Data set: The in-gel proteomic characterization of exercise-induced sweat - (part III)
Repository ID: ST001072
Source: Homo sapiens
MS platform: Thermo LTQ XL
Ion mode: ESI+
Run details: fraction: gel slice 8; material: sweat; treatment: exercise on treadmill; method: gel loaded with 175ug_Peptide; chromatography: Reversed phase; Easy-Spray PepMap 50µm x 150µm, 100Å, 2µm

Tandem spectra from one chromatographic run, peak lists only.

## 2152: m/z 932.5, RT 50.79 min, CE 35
mz[817.4]=0.253
mz[818.1]=0.186
mz[872.1]=0.168
mz[886.2]=0.166
mz[895.8]=0.245
mz[902.6]=0.249
mz[912.9]=0.193
mz[914.0]=1.000
mz[914.7]=0.579
mz[915.5]=0.374

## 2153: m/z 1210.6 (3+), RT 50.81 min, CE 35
mz[1008.7]=0.350
mz[1082.9]=0.436
mz[1167.0]=0.359
mz[1170.0]=0.501
mz[1174.6]=0.627
mz[1178.4]=0.499
mz[1191.7]=1.000
mz[1192.7]=0.601
mz[1194.1]=0.832
mz[1632.4]=0.338

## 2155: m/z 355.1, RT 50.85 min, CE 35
mz[267.0]=1.000
mz[284.4]=0.029
mz[285.0]=0.085
mz[290.9]=0.038
mz[311.2]=0.028
mz[313.9]=0.039
mz[327.0]=0.032
mz[335.2]=0.035
mz[336.9]=0.367
mz[339.2]=0.041

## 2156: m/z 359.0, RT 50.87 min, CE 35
mz[212.2]=0.088
mz[270.1]=0.067
mz[318.0]=0.064
mz[327.1]=0.053
mz[331.0]=0.073
mz[338.8]=0.069
mz[340.4]=0.309
mz[341.1]=1.000
mz[342.0]=0.103
mz[358.7]=0.061

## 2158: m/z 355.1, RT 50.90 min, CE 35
mz[267.0]=1.000
mz[284.9]=0.108
mz[310.4]=0.027
mz[313.9]=0.036
mz[327.0]=0.029
mz[335.0]=0.040
mz[336.3]=0.062
mz[337.0]=0.288
mz[339.1]=0.048
mz[354.8]=0.036

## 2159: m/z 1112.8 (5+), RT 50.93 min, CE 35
mz[951.8]=0.262
mz[959.0]=0.536
mz[1053.3]=1.000
mz[1094.6]=0.433
mz[1171.2]=0.338
mz[1201.8]=0.544
mz[1224.8]=0.656
mz[1281.7]=0.307
mz[1344.1]=0.291
mz[1437.6]=0.320

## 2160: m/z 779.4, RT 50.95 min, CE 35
mz[551.4]=0.269
mz[664.5]=0.449
mz[665.3]=0.173
mz[666.4]=0.312
mz[734.3]=0.218
mz[742.7]=0.248
mz[751.5]=0.353
mz[760.6]=0.528
mz[761.3]=1.000
mz[762.4]=0.794

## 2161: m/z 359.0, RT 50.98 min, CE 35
mz[212.1]=0.047
mz[270.0]=0.042
mz[313.2]=0.047
mz[317.2]=0.052
mz[327.1]=0.048
mz[330.4]=0.055
mz[339.0]=0.085
mz[340.9]=1.000
mz[342.1]=0.113
mz[358.8]=0.059

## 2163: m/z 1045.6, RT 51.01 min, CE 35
mz[908.8]=0.257
mz[930.8]=0.431
mz[991.1]=0.269
mz[993.8]=0.291
mz[998.8]=0.284
mz[1001.1]=0.295
mz[1009.3]=0.428
mz[1026.7]=0.555
mz[1027.6]=1.000
mz[1028.5]=0.657

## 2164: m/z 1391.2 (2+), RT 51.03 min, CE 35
mz[1201.9]=0.666
mz[1337.0]=0.683
mz[1370.8]=0.648
mz[1374.5]=0.587
mz[1437.7]=0.549
mz[1438.6]=0.607
mz[1453.5]=1.000
mz[1561.0]=0.702
mz[1589.3]=0.583
mz[1594.9]=0.661

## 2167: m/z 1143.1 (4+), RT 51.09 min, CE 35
mz[1047.1]=0.407
mz[1082.9]=0.649
mz[1106.9]=0.473
mz[1118.5]=0.445
mz[1124.7]=1.000
mz[1125.8]=0.540
mz[1220.8]=0.348
mz[1289.0]=0.612
mz[1437.7]=0.456
mz[1438.6]=0.468

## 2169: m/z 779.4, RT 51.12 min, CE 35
mz[551.4]=0.338
mz[664.6]=0.668
mz[666.4]=0.265
mz[733.0]=0.250
mz[734.5]=0.244
mz[751.4]=0.271
mz[760.3]=0.285
mz[761.0]=1.000
mz[761.6]=0.372
mz[762.4]=0.975

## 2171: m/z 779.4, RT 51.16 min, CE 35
mz[551.3]=0.239
mz[664.1]=0.292
mz[665.0]=0.351
mz[666.4]=0.287
mz[743.2]=0.330
mz[751.3]=0.340
mz[758.8]=0.203
mz[760.5]=0.478
mz[761.4]=1.000
mz[762.4]=0.843

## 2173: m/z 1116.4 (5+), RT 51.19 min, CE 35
mz[1002.1]=0.321
mz[1043.3]=0.245
mz[1056.5]=0.263
mz[1093.7]=0.244
mz[1097.1]=0.287
mz[1098.7]=0.349
mz[1099.9]=1.000
mz[1103.2]=0.232
mz[1200.5]=0.217
mz[1229.8]=0.245

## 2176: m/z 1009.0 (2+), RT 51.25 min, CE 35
mz[836.8]=0.948
mz[932.6]=0.353
mz[951.3]=0.656
mz[952.0]=0.487
mz[972.6]=0.445
mz[990.8]=1.000
mz[1045.7]=0.662
mz[1084.7]=0.347
mz[1201.9]=0.632
mz[1202.9]=0.353

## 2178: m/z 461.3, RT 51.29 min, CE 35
mz[367.0]=0.231
mz[401.9]=0.068
mz[416.9]=0.101
mz[419.8]=0.070
mz[425.2]=0.154
mz[441.1]=0.156
mz[442.7]=0.391
mz[443.3]=1.000
mz[444.4]=0.071
mz[460.9]=0.260

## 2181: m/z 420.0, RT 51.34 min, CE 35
mz[361.1]=0.072
mz[376.0]=0.100
mz[378.7]=0.150
mz[383.3]=0.115
mz[399.0]=0.122
mz[399.9]=0.075
mz[401.1]=0.665
mz[401.9]=1.000
mz[403.0]=0.091
mz[419.9]=0.104

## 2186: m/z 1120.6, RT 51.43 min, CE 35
mz[878.6]=0.219
mz[984.9]=0.216
mz[1006.1]=0.300
mz[1007.6]=0.887
mz[1058.2]=0.226
mz[1074.9]=0.227
mz[1084.3]=0.233
mz[1100.4]=0.325
mz[1101.9]=1.000
mz[1102.7]=0.765

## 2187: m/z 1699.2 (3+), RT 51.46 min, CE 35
mz[1067.5]=0.253
mz[1309.9]=0.306
mz[1377.9]=0.189
mz[1549.3]=0.315
mz[1567.9]=0.262
mz[1608.5]=0.199
mz[1654.8]=0.289
mz[1833.4]=1.000
mz[1892.9]=0.390
mz[1894.5]=0.384

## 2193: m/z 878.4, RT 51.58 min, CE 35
mz[692.5]=0.146
mz[763.7]=0.232
mz[765.5]=0.464
mz[779.5]=0.189
mz[831.8]=0.246
mz[843.6]=0.187
mz[850.4]=0.712
mz[859.7]=0.466
mz[860.4]=0.955
mz[861.5]=1.000

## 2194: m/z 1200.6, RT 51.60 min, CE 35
mz[758.3]=0.218
mz[811.8]=0.230
mz[828.5]=0.255
mz[854.6]=0.302
mz[924.2]=0.351
mz[1054.6]=0.671
mz[1148.5]=0.243
mz[1180.3]=0.406
mz[1182.8]=1.000
mz[1183.6]=0.486

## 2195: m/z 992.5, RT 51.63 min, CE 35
mz[875.6]=0.130
mz[878.3]=0.661
mz[879.5]=0.225
mz[906.3]=0.159
mz[929.6]=0.129
mz[963.5]=0.431
mz[964.5]=0.128
mz[973.4]=0.697
mz[974.4]=1.000
mz[975.4]=0.228

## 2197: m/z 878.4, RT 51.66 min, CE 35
mz[761.5]=0.153
mz[763.7]=0.268
mz[765.4]=0.652
mz[818.7]=0.227
mz[833.6]=0.215
mz[843.2]=0.261
mz[850.5]=0.596
mz[859.4]=0.330
mz[860.4]=1.000
mz[861.4]=0.823

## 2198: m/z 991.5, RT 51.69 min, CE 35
mz[876.9]=0.387
mz[878.1]=0.415
mz[878.7]=0.309
mz[929.2]=0.209
mz[944.6]=0.260
mz[946.7]=0.250
mz[963.2]=0.414
mz[972.3]=0.241
mz[973.4]=1.000
mz[974.5]=0.715

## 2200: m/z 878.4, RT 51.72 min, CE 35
mz[763.6]=0.147
mz[765.6]=0.243
mz[818.8]=0.104
mz[833.4]=0.112
mz[843.3]=0.127
mz[850.0]=0.176
mz[850.7]=0.332
mz[859.4]=0.108
mz[860.4]=1.000
mz[861.5]=0.518

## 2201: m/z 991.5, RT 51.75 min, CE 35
mz[876.6]=0.323
mz[877.8]=0.340
mz[878.6]=0.382
mz[955.0]=0.352
mz[956.5]=0.250
mz[963.6]=0.554
mz[972.1]=0.249
mz[972.9]=0.976
mz[973.7]=1.000
mz[974.6]=0.325

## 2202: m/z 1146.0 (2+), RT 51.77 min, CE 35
mz[1069.9]=0.243
mz[1070.6]=0.505
mz[1079.4]=1.000
mz[1107.5]=0.212
mz[1127.1]=0.365
mz[1127.7]=0.886
mz[1182.6]=0.209
mz[1424.6]=0.248
mz[1721.0]=0.391
mz[1721.9]=0.241

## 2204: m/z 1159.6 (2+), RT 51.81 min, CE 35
mz[597.3]=0.398
mz[1007.4]=0.413
mz[1093.1]=1.000
mz[1135.7]=0.408
mz[1139.7]=0.376
mz[1140.8]=0.697
mz[1141.4]=0.743
mz[1142.7]=0.410
mz[1310.4]=0.696
mz[1720.7]=0.882

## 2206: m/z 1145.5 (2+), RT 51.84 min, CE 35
mz[1025.6]=0.206
mz[1079.2]=0.880
mz[1107.3]=0.204
mz[1109.4]=0.224
mz[1118.3]=0.311
mz[1122.8]=0.310
mz[1123.9]=0.329
mz[1127.3]=1.000
mz[1130.2]=0.323
mz[1720.5]=0.283

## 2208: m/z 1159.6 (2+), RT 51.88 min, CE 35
mz[579.0]=0.390
mz[1007.6]=0.334
mz[1084.1]=0.375
mz[1093.2]=0.964
mz[1135.6]=0.339
mz[1140.9]=0.766
mz[1141.6]=0.694
mz[1142.5]=0.414
mz[1423.6]=0.366
mz[1720.7]=1.000
